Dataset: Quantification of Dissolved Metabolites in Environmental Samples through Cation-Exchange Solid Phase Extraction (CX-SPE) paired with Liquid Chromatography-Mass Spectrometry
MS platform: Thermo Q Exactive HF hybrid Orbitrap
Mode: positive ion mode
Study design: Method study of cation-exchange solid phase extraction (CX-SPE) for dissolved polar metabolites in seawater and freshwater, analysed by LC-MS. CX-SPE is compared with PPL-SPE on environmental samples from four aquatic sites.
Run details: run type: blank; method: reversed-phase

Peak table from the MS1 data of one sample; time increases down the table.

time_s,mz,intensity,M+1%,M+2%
178,142.070,3.1e5,-,-
178,101.097,1.7e5,-,-
178,186.044,8.8e4,-,-
178,121.557,8.3e4,-,-
179,228.102,2.3e5,14,-
180,211.144,8.4e4,-,-
180,197.097,1.2e5,-,-
181,151.091,1.6e5,-,-
182,157.047,2.0e5,-,-
182,248.165,1.2e5,-,-
182,207.102,9.8e4,-,-
182,197.097,2.4e5,-,-
182,170.081,9.0e4,-,-
182,158.549,9.0e4,-,-
183,151.092,2.4e5,10,-
183,99.014,1.1e5,-,-
183,158.064,1.6e5,-,-
184,226.180,4.9e5,18,-
185,110.522,1.5e5,-,-
185,219.141,8.7e4,-,-
186,95.086,2.5e5,-,-
186,147.055,9.3e4,-,-
187,308.222,1.7e5,-,-
187,207.159,9.4e4,-,-
187,183.102,9.3e4,-,-
188,143.107,1.3e5,-,-
188,232.154,9.2e4,-,-
188,192.066,2.5e5,-,-
188,153.001,1.5e5,-,-
188,125.096,1.0e5,-,-
188,274.144,9.3e4,-,-
189,174.055,9.6e4,-,-
189,206.118,9.6e4,-,-
190,134.060,5.4e5,9,-
191,147.044,3.0e5,9,-
191,217.126,2.4e5,15,-
191,110.522,1.4e5,-,-
191,278.212,1.1e5,-,-
191,152.036,8.1e4,-,-
192,258.116,2.8e5,15,-
192,110.522,1.4e5,-,-
193,120.056,1.0e5,-,-
193,262.111,1.2e5,-,-
193,136.076,1.3e5,-,-
195,130.123,3.1e5,-,-
197,302.175,2.8e5,26,-
197,135.081,9.0e4,-,-
197,166.123,1.6e5,-,-
200,99.014,1.1e5,-,-
200,149.060,1.2e5,-,-
201,110.522,2.1e5,-,-
201,121.089,1.4e5,-,-
202,250.144,8.8e4,-,-
202,258.116,1.6e5,-,-
203,160.073,8.4e4,-,-
203,164.071,1.1e5,-,-
203,145.134,4.2e5,-,-
204,271.152,1.8e5,-,-
204,249.170,8.9e4,-,-
206,322.051,4.2e5,17,-
206,301.137,8.8e4,-,-
206,219.543,8.6e4,-,-
206,210.538,1.1e5,27,-
206,308.222,8.5e4,-,-
207,183.048,1.3e5,-,-
208,227.070,1.4e5,-,-
208,99.014,8.3e4,-,-
209,280.191,1.9e5,20,-
209,230.118,9.7e4,-,-
211,173.071,1.9e5,-,-
212,158.064,2.1e5,-,-
212,167.070,1.1e5,-,-
212,252.159,1.8e5,16,-
212,166.086,8.4e4,-,-
213,125.096,1.0e5,-,-
213,143.107,1.3e5,-,-
213,188.563,2.9e5,-,-
213,99.532,2.9e5,-,-
213,99.014,1.1e5,-,-
213,168.565,9.7e4,-,-
213,298.722,8.1e4,-,-
214,296.243,2.3e5,22,-
214,135.044,1.5e5,-,-
214,254.070,1.5e5,-,-
214,148.052,1.4e5,-,-
214,175.097,1.3e5,-,-
214,218.097,1.1e5,-,-
214,333.589,8.5e4,64,-
214,224.165,8.1e4,-,-
214,219.104,2.4e5,-,-
214,207.102,2.0e5,-,-
214,157.086,1.6e5,-,-
214,208.035,3.0e5,28,-
214,338.025,2.7e5,15,-
214,218.524,1.8e5,28,-
214,382.989,1.8e5,-,-
214,222.498,1.3e5,-,-
214,299.061,9.9e4,-,-
215,185.559,1.1e5,-,-
215,196.063,1.1e5,-,-
215,345.127,1.1e5,-,-
215,150.091,9.5e4,-,-
215,211.555,8.1e4,-,-
215,222.497,1.2e5,-,-
215,102.533,1.1e5,-,-
215,253.107,2.7e5,15,-
215,185.023,2.3e5,-,-
215,243.044,1.6e5,-,-
215,299.795,1.1e5,-,-
215,220.133,8.2e4,-,-
215,228.105,1.3e5,-,-
216,271.118,2.3e5,-,-
216,235.097,1.3e5,-,-
216,193.068,1.2e5,-,-
216,141.091,1.2e5,-,-
216,278.139,9.2e4,-,-
216,157.134,1.9e5,-,-
216,92.523,8.4e4,-,-
216,202.144,9.7e4,-,-
216,99.014,8.1e4,-,-
217,242.139,3.1e5,-,-
217,161.060,8.9e4,-,-
217,91.028,1.1e5,-,-
218,460.312,2.4e5,-,-
219,136.076,1.6e5,-,-
219,206.118,1.3e5,-,-
219,415.254,2.4e5,22,-
219,453.210,8.2e4,-,-
220,200.128,1.7e5,-,-
220,188.564,3.1e5,-,-
221,130.123,1.2e5,-,-
222,188.563,2.6e5,-,-
222,102.533,1.1e5,-,-
222,313.049,2.5e5,13,-
222,447.347,1.4e5,-,-
223,173.081,2.8e5,-,-
223,446.260,2.0e5,20,-
223,260.128,9.6e4,-,-
223,195.088,2.1e5,-,-
223,204.139,1.2e5,-,-
223,208.133,1.3e5,-,-
224,165.091,1.0e5,-,-
224,234.134,5.4e5,12,-
224,239.089,4.8e5,10,-
224,173.081,3.6e5,10,-
224,155.070,1.1e5,-,-
225,233.129,9.7e4,-,-
225,292.227,9.5e4,-,-
225,198.095,1.3e5,-,-
225,181.086,1.2e5,-,-
225,99.014,9.4e4,-,-
226,174.954,1.3e5,-,-
226,317.030,1.2e5,-,-
226,164.071,1.6e5,-,-
227,190.086,9.2e4,-,-
227,208.170,8.6e4,-,-
227,290.175,8.5e4,-,-
227,183.102,3.2e5,11,-
227,151.039,1.9e5,-,-
228,172.956,3.8e5,-,-
228,161.057,1.5e5,-,-
228,166.123,1.2e5,-,-
229,310.238,2.8e5,22,-
229,266.175,1.9e5,16,-
229,161.100,1.3e5,-,-
229,308.222,1.0e5,-,-
229,323.077,1.3e5,-,-
229,115.958,8.2e4,-,-
229,233.157,1.8e5,-,-
229,149.035,1.2e5,-,-
230,167.086,9.4e4,-,-
230,188.564,2.9e5,-,-
230,246.170,8.4e4,-,-
231,225.112,1.0e5,-,-
231,260.165,1.4e5,-,-
231,102.533,1.2e5,-,-
232,180.066,9.0e4,-,-
232,236.113,4.3e5,10,-
232,264.145,1.5e5,-,-
232,219.544,1.4e5,-,-
232,241.069,9.5e4,-,-
233,159.065,2.5e5,-,-
233,410.164,8.7e4,-,-
233,210.538,3.0e5,-,-
233,172.133,2.9e5,10,-
233,231.052,2.1e5,34,-
233,191.128,3.8e5,8,-
233,101.060,2.6e5,-,-
233,236.186,2.3e5,-,-
233,228.136,1.9e5,-,-
233,217.191,1.1e5,-,-
233,208.154,1.0e5,-,-
233,314.175,8.2e4,-,-
234,155.047,4.0e5,-,-
234,216.095,2.1e5,14,-
234,213.110,1.8e5,-,-
234,127.016,1.4e5,-,-
234,124.112,1.2e5,-,-
234,233.186,2.6e5,-,-
234,205.060,1.1e5,-,-
